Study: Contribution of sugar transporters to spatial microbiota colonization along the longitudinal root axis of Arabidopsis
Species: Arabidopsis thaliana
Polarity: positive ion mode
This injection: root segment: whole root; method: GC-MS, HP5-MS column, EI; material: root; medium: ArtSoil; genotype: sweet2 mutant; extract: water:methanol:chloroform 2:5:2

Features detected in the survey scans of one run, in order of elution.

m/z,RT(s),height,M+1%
67.0,660,2.8e3,-
109.0,660,3.0e3,-
95.0,660,1.9e3,-
179.1,660,1.9e3,-
81.0,660,1.8e3,-
97.1,660,6.1e3,-
200.1,661,1.9e3,-
174.1,661,1.4e4,-
175.1,661,3.5e3,-
89.0,661,2.1e3,-
86.0,661,2.3e3,-
146.0,662,3.7e3,-
145.0,662,2.5e3,-
83.0,662,1.9e3,-
243.1,662,1.3e4,22
161.1,662,1.1e4,19
115.1,662,1.0e4,-
103.0,662,9.5e3,-
100.1,662,9.4e3,-
101.0,662,7.7e3,-
128.0,662,6.8e3,-
88.0,662,3.4e3,-
129.0,662,3.0e3,-
201.1,662,2.3e3,-
87.0,662,2.2e3,-
102.0,662,2.2e3,-
172.0,662,2.1e3,-
159.0,662,1.9e3,-
111.0,662,4.5e3,-
141.0,662,2.9e3,-
191.0,662,2.4e3,-
275.1,662,2.3e3,-
143.0,662,2.5e3,-
227.1,663,1.8e3,-
221.0,664,3.3e3,-
341.0,664,1.9e3,35
171.1,666,4.6e3,-
93.0,666,2.5e3,-
113.1,667,8.2e3,14
95.1,667,6.5e3,-
